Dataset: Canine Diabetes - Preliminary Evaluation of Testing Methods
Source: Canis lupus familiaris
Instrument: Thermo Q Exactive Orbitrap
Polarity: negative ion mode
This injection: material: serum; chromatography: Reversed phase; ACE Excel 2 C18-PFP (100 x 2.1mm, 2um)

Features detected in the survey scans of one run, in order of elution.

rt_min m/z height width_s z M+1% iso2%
0.06 120.020 3.8e5 2 - - -
0.06 108.020 3.6e5 1 - - -
0.06 143.036 2.6e5 1 - - -
0.06 124.015 1.4e5 1 - - -
0.06 126.905 1.0e5 1 - - -
0.06 119.036 3.1e5 1 - - -
0.06 134.047 2.1e5 1 - - -
0.06 165.041 2.0e5 1 - - -
0.06 90.009 1.7e5 1 - - -
0.06 94.004 1.5e5 1 - - -
0.06 203.937 1.4e5 1 - - -
0.06 179.057 1.3e5 1 - - -
0.06 179.019 8.4e4 1 - - -
0.06 84.951 3.8e5 1 - - -
0.06 123.902 3.8e5 1 - - -
0.06 120.057 3.7e5 1 - - -
0.06 157.052 3.5e5 1 - - -
0.06 136.052 3.3e5 1 - - -
0.06 132.057 3.1e5 1 - - -
0.06 163.063 2.8e5 1 - - -
0.06 802.560 2.8e5 1 1 49 -
0.06 92.025 2.7e5 2 - - -
0.06 124.052 2.5e5 1 - - -
0.06 148.052 2.4e5 1 - - -
0.06 125.900 2.4e5 1 - - -
0.06 149.995 2.2e5 1 - - -
0.06 171.068 2.0e5 1 - - -
0.06 850.560 1.9e5 1 - - -
0.06 159.068 1.7e5 1 - - -
0.06 828.577 1.7e5 1 - - -
0.06 123.056 1.7e5 1 - - -
0.06 129.976 1.7e5 1 - - -
0.06 114.990 1.6e5 1 - - -
0.06 186.078 1.5e5 1 - - -
0.06 104.025 1.4e5 1 - - -
0.06 172.063 1.3e5 1 - - -
0.06 150.067 1.2e5 1 - - -
0.06 134.072 1.2e5 1 - - -
0.06 175.062 1.2e5 1 - - -
0.06 138.067 1.1e5 1 - - -
0.06 195.014 9.9e4 1 - - -
0.06 82.041 9.1e4 1 - - -
0.06 91.030 8.1e4 1 - - -
0.06 184.063 8.1e4 1 - - -
0.06 162.067 7.4e4 1 - - -
0.06 202.074 6.1e4 1 - - -
0.06 111.934 5.8e4 2 - - -
0.06 96.020 5.8e4 1 - - -
0.06 162.982 5.4e4 2 - - -
0.07 146.923 3.9e5 1 - - -
0.07 109.986 3.4e5 1 - - -
0.07 134.895 2.7e5 1 - - -
0.07 118.927 2.5e5 1 - - -
0.07 174.887 2.2e5 1 - - -
0.07 135.971 2.2e5 1 - - -
0.07 328.904 2.0e5 1 - - -
0.07 99.926 1.9e5 1 - - -
0.07 194.924 1.9e5 1 - - -
0.07 163.898 1.8e5 1 - - -
0.07 252.904 1.7e5 1 - - -
0.07 148.919 1.4e5 1 - - -
0.07 320.889 1.4e5 1 - - -
0.07 216.854 1.3e5 1 - - -
0.07 396.891 1.2e5 1 - - -
0.07 410.862 9.6e4 1 - - -
0.07 141.924 9.6e4 2 - - -
0.07 310.863 6.4e4 1 - - -
0.07 262.912 6.3e4 1 - - -
0.07 327.906 4.6e4 1 - - -
0.07 104.929 4.3e4 2 - - -
0.07 143.939 3.5e5 1 - - -
0.07 310.931 2.7e5 1 - - -
0.07 102.949 2.3e5 2 - - -
0.07 188.933 2.2e5 1 - - -
0.07 128.960 2.2e5 1 - - -
0.07 378.918 2.0e5 1 - - -
0.07 136.863 1.9e5 1 - - -
0.07 240.911 1.8e5 1 - - -
0.07 121.030 1.7e5 1 - - -
0.07 189.931 1.7e5 1 - - -
0.07 113.981 1.5e5 1 - - -
0.07 139.897 1.4e5 1 - - -
0.07 143.924 1.3e5 1 - - -
0.07 264.934 1.1e5 1 - - -
0.07 308.864 1.0e5 1 - - -
0.07 150.983 9.5e4 2 - - -
0.07 255.916 8.9e4 1 - - -
0.07 177.900 8.6e4 1 - - -
0.07 141.895 8.1e4 1 - - -
0.07 137.024 7.9e4 1 - - -
0.07 300.903 7.6e4 1 - - -
0.07 213.055 7.4e4 1 - - -
0.07 232.915 7.2e4 11 - - -
0.07 336.859 6.4e4 1 - - -
0.07 446.906 6.3e4 1 - - -
0.07 257.919 6.3e4 1 - - -
0.07 145.942 6.1e4 2 - - -
0.07 133.910 6.0e4 1 - - -
0.07 207.931 5.9e4 1 - - -
0.07 154.974 5.7e4 1 - - -
0.07 368.890 5.5e4 1 - - -
0.07 299.919 5.1e4 1 - - -
0.07 388.877 5.0e4 1 - - -
0.07 185.933 4.8e4 1 - - -
0.07 256.920 4.3e4 1 - - -
0.07 323.903 4.1e4 1 - - -
0.07 145.919 3.8e4 1 - - -
0.07 324.908 3.5e4 1 - - -
0.07 167.871 3.3e4 2 - - -
0.08 107.025 3.8e5 1 - - -
0.08 125.036 3.5e5 1 - - -
0.08 111.020 3.2e5 1 - - -
0.08 152.979 2.5e5 9 - - -
0.08 140.047 2.3e5 1 - - -
0.08 178.978 2.2e5 2 - - -
0.08 152.047 2.2e5 1 - - -
0.08 123.020 2.0e5 1 - - -
0.08 164.957 1.9e5 1 - - -
0.08 231.932 1.6e5 3 - - -
0.08 137.036 1.6e5 2 - - -
0.08 164.047 1.6e5 1 - - -
0.08 127.051 1.5e5 1 - - -
0.08 121.041 1.5e5 1 - - -
0.08 95.025 1.4e5 1 - - -
0.08 98.025 1.3e5 1 - - -
0.08 150.031 1.2e5 1 - - -
0.08 140.986 1.0e5 3 - - -
0.08 97.040 1.0e5 2 - - -
0.08 186.932 6.6e4 1 - - -
0.08 98.036 4.6e4 1 - - -
0.08 140.939 3.6e4 2 - - -
0.08 130.015 3.7e5 7 - - -
0.08 124.028 1.8e5 2 - - -
0.08 114.020 1.7e5 26 - - -
0.08 112.004 1.4e5 11 - - -
0.08 155.991 1.4e5 1 - - -
0.08 75.008 1.1e5 34 - - -
0.08 157.025 8.0e4 3 - - -
0.08 139.015 6.9e4 1 - - -
0.08 96.009 6.0e4 1 - - -
0.08 188.913 3.0e5 32 - - -
0.08 103.003 2.7e5 8 - - -
0.08 199.981 1.0e5 2 - - -
0.08 344.880 1.0e5 31 - - -
0.08 148.025 8.7e4 24 - - -
0.08 171.911 7.5e4 3 - - -
0.08 160.918 6.8e4 32 - - -
0.08 254.884 4.9e4 30 - - -
0.08 216.939 4.5e4 4 - - -
0.08 231.895 3.8e4 32 - - -
0.08 377.005 3.4e4 2 - - -
0.08 217.962 3.0e4 2 - - -
0.08 234.903 3.0e4 4 - - -
0.09 178.884 1.4e5 30 - - -
0.09 229.916 7.1e4 8 - - -
0.09 227.900 5.7e4 5 - - -
0.09 324.900 3.1e4 6 - - -
0.09 185.914 1.1e5 4 - - -
0.09 305.942 3.1e4 4 - - -
0.10 101.024 5.2e4 33 - - -
0.10 72.009 3.2e4 5 - - -
0.10 115.999 6.2e4 20 - - -
0.10 154.898 4.0e4 9 - - -
0.10 161.046 2.2e5 8 1 7 -
0.10 207.051 1.6e5 10 1 9 -
0.10 156.895 3.7e4 14 - - -
0.12 164.927 3.0e5 33 - - -
0.12 195.811 1.2e5 11 - - -
0.12 207.837 3.6e4 15 - - -
0.12 105.019 3.5e4 9 - - -
0.12 201.015 3.3e4 24 - - -
0.13 205.840 3.3e4 17 - - -
0.14 162.839 4.0e5 17 1 3 34
0.14 197.808 1.4e5 15 - - -
0.14 199.805 8.0e4 10 - - -
0.14 257.819 6.3e4 30 - - -
0.14 136.932 5.6e4 32 - - -
0.14 115.991 3.9e4 10 - - -
0.14 158.847 3.2e4 10 - - -
0.14 186.002 3.0e4 24 - - -
0.15 138.031 1.2e5 13 1 5 -
0.15 149.009 4.6e4 32 - - -
0.16 97.004 5.9e4 19 - - -
0.16 189.999 4.4e4 32 - - -
0.16 115.015 4.2e4 33 - - -
0.16 137.981 3.9e4 15 - - -
0.16 127.999 3.4e4 32 - - -
0.16 103.015 1.9e5 32 - - -
0.16 132.970 3.9e4 18 - - -
0.17 89.011 9.9e4 6 - - -
0.17 101.975 4.8e4 17 - - -
0.19 255.822 6.2e4 30 - - -
0.19 231.955 4.9e4 29 - - -
0.22 155.944 3.2e4 18 - - -
0.23 89.075 8.9e4 4 - - -
0.23 176.936 6.1e4 34 - - -
0.23 153.947 5.7e4 21 - - -
0.23 88.901 4.8e4 6 - - -
0.23 208.947 3.4e4 29 - - -
0.24 127.015 6.3e4 35 - - -
0.26 112.999 2.1e5 31 - - -
0.26 113.024 3.7e4 31 - - -
0.27 138.965 4.0e4 33 - - -
0.29 100.988 8.3e4 14 - - -
0.35 96.969 3.2e5 33 - - -
0.35 232.903 3.2e5 32 - - -
0.37 312.895 3.1e4 30 - - -
0.38 186.965 1.4e5 31 - - -
0.38 196.921 6.6e4 33 - - -
0.39 92.974 4.8e4 31 - - -
0.41 88.899 8.6e4 12 - - -
0.41 89.075 8.0e4 11 - - -
0.45 90.992 3.6e5 33 1 4 -
0.45 178.983 1.9e5 26 - - -
0.45 117.986 1.7e5 32 - - -
0.45 148.955 9.2e4 32 - - -
0.46 198.936 1.5e5 33 - - -
0.46 231.978 3.2e4 30 - - -
0.49 118.987 5.1e4 30 - - -
0.52 322.898 2.0e5 32 - - -
0.52 221.941 7.4e4 32 - - -
0.52 246.970 3.3e4 28 - - -
0.53 134.994 1.7e5 31 - - -
0.54 88.965 1.7e5 11 - - -
0.54 278.980 4.4e4 25 - - -
0.56 100.988 1.1e5 11 - - -
0.56 133.014 1.1e5 30 - - -
0.56 132.995 6.1e4 29 - - -
0.57 232.974 1.4e5 27 - - -
0.57 197.808 1.3e5 5 - - -
0.57 204.980 1.0e5 25 - - -
0.57 199.805 5.3e4 5 - - -
0.57 314.919 5.2e4 4 - - -
0.57 260.897 3.4e4 27 - - -
0.58 298.917 2.8e5 21 - - -
0.58 222.936 1.0e5 32 - - -
0.58 205.840 5.6e4 3 - - -
0.58 207.837 4.4e4 6 - - -
0.58 266.945 3.4e4 4 - - -
0.60 418.903 2.9e5 29 - - -
0.60 216.930 2.3e5 22 - - -
0.60 307.929 1.3e5 15 1 32 -
0.60 256.955 1.3e5 6 - - -
0.60 160.976 9.4e4 3 - - -
0.60 204.957 9.1e4 7 - - -
0.60 178.949 7.9e4 4 - - -
0.60 150.963 7.8e4 33 - - -
0.60 130.984 6.9e4 3 - - -
0.60 291.950 6.6e4 2 - - -
0.60 230.937 5.9e4 5 - - -
0.60 136.863 4.7e4 4 - - -
0.60 292.946 4.5e4 4 - - -
0.60 352.931 4.3e4 14 - - -
0.60 157.963 4.0e4 2 - - -
0.60 376.888 3.7e4 4 - - -
0.60 280.940 3.7e4 3 - - -
0.60 226.928 3.3e4 7 - - -
0.60 230.956 3.0e4 7 - - -
0.61 284.917 1.3e5 4 - - -
0.61 222.947 7.3e4 34 - - -
0.61 224.951 7.1e4 3 - - -
0.61 330.925 6.6e4 4 - - -
0.61 286.934 6.2e4 5 - - -
0.61 530.878 5.8e4 5 - - -
0.61 270.929 4.3e4 6 - - -
0.61 546.846 3.1e4 3 - - -
0.62 310.931 4.0e5 3 - - -
0.62 128.980 2.9e5 3 - - -
0.62 226.966 2.2e5 4 - - -
0.62 114.936 2.2e5 2 - - -
0.62 178.957 1.7e5 5 - - -
0.62 150.983 1.6e5 10 - - -
0.62 294.954 1.5e5 4 - - -
0.62 340.937 1.1e5 3 - - -
0.62 116.934 9.9e4 3 - - -
0.62 244.928 8.9e4 3 - - -
0.62 172.970 7.5e4 2 - - -
0.62 211.981 7.0e4 3 - - -
0.62 356.906 6.2e4 3 - - -
0.62 199.981 5.7e4 4 - - -
0.62 250.943 4.4e4 2 - - -
0.62 238.913 3.8e4 2 - - -
0.62 218.970 3.3e4 5 - - -
0.64 514.893 2.3e5 3 - - -
0.64 155.991 7.3e4 3 - - -
0.65 128.960 2.6e5 4 - - -
0.65 140.981 8.1e4 3 - - -
0.67 206.973 2.8e5 9 - - -
0.68 630.577 4.0e5 2 - - -
0.68 566.626 3.3e5 2 - - -
0.69 234.848 4.4e5 2 - - -
0.69 468.680 4.2e5 2 - - -
0.69 354.760 4.2e5 2 - - -
0.69 574.615 4.1e5 2 - - -
0.69 236.845 4.0e5 2 - - -
0.69 164.909 3.8e5 3 - - -
0.69 410.721 3.6e5 2 - - -
0.69 118.931 3.5e5 2 - - -
0.69 686.540 3.3e5 2 - - -
0.69 412.718 3.3e5 2 - - -
0.69 332.751 3.2e5 3 - - -
0.69 458.697 3.1e5 2 - - -
0.69 626.585 2.8e5 2 - - -
0.70 224.819 4.2e5 3 - - -
0.71 390.709 3.8e5 2 - - -
0.71 136.877 3.2e5 3 - - -
0.71 340.737 3.2e5 2 - - -
0.71 132.868 3.0e5 3 - - -
0.71 112.896 2.5e5 4 - - -
0.72 176.010 3.7e5 3 - - -
0.72 79.957 3.1e5 5 - - -
0.72 170.855 2.2e5 4 - - -
0.72 231.009 1.8e5 2 - - -
0.74 275.053 4.1e5 3 - - -
0.74 100.016 3.7e5 3 - - -
0.74 132.030 3.7e5 3 - - -
0.74 157.014 3.5e5 2 - - -
0.74 127.004 3.3e5 2 - - -
0.74 142.999 2.9e5 3 - - -
0.74 283.001 2.8e5 2 - - -
0.74 285.055 2.8e5 2 - - -
0.74 146.993 2.7e5 4 - - -
0.74 160.038 2.4e5 3 - - -
0.74 143.046 2.3e5 3 - - -
0.74 182.950 2.3e5 5 - - -
0.74 111.009 2.3e5 3 - - -
0.74 205.035 2.1e5 2 - - -
0.75 162.041 4.1e5 2 - - -
0.75 205.052 4.1e5 2 - - -
0.75 365.090 3.8e5 2 - - -
0.75 240.033 3.8e5 2 - - -
0.75 150.023 3.5e5 3 - - -
0.75 99.008 3.1e5 3 - - -
0.75 381.084 3.0e5 2 - - -
0.75 363.075 9.3e4 2 - - -
0.75 152.996 3.9e5 3 - - -
0.75 140.986 3.1e5 3 - - -
0.75 251.041 3.0e5 5 - - -
0.75 166.028 2.8e5 3 - - -
0.75 141.019 2.7e5 3 - - -
0.75 306.100 2.5e5 1 - - -
0.75 379.068 2.5e5 2 - - -
0.75 74.024 1.9e5 3 - - -
0.75 157.009 1.5e5 2 - - -
0.76 249.042 3.6e5 2 - - -
0.76 156.895 3.4e5 3 - - -
0.76 352.094 3.0e5 3 - - -
0.76 242.052 2.9e5 3 - - -
0.76 293.032 2.6e5 2 - - -
0.76 288.053 2.3e5 2 - - -
0.76 94.980 1.9e5 3 - - -
0.76 350.030 1.6e5 2 - - -
0.76 130.051 1.5e5 3 - - -
0.76 229.048 1.2e5 3 - - -
0.77 263.021 3.5e5 3 - - -
0.77 171.041 3.4e5 3 - - -
0.77 252.066 3.4e5 3 - - -
0.77 114.984 3.1e5 3 - - -
0.77 247.026 2.7e5 2 - - -
0.77 256.060 2.6e5 6 - - -
0.77 187.019 2.0e5 3 - - -
0.77 335.024 1.8e5 3 - - -
0.77 146.867 1.5e5 4 - - -
0.77 313.042 1.4e5 3 - - -
0.77 144.870 1.3e5 4 - - -
0.77 168.981 1.2e5 4 - - -
0.77 220.036 1.0e5 4 - - -
0.77 167.012 9.1e4 4 - - -
0.78 175.085 3.7e5 3 - - -
0.78 256.013 3.6e5 3 - - -
0.78 254.014 3.6e5 3 - - -
0.78 172.073 3.6e5 3 - - -
0.78 71.013 3.5e5 4 - - -
0.78 116.046 3.2e5 2 - - -
0.78 166.018 3.0e5 3 - - -
0.78 218.078 2.6e5 3 - - -
0.78 223.994 2.5e5 2 - - -
0.78 196.028 2.3e5 4 - - -
0.78 346.091 2.1e5 3 - - -
0.78 343.091 2.0e5 3 - - -
0.78 229.966 1.7e5 3 - - -
0.78 193.816 1.4e5 3 - - -
0.78 136.863 9.7e4 13 - - -
0.79 247.007 3.4e5 3 - - -
0.79 201.802 3.3e5 3 - - -
0.79 280.104 1.8e5 3 - - -
0.79 333.059 1.6e5 5 - - -
0.79 204.905 1.3e5 6 - - -
0.79 120.013 1.0e5 5 - - -
0.79 116.035 7.7e4 3 - - -
0.79 76.958 7.5e4 4 - - -
0.79 158.847 6.5e4 3 - - -
0.79 176.056 5.7e4 2 - - -
0.79 132.946 5.6e4 7 - - -
0.80 188.032 3.5e5 2 - - -
0.80 102.056 2.2e5 5 - - -
0.80 155.021 1.7e5 2 - - -
0.80 112.015 1.5e5 3 - - -
0.80 156.030 1.5e5 4 - - -
0.80 111.020 1.3e5 3 - - -
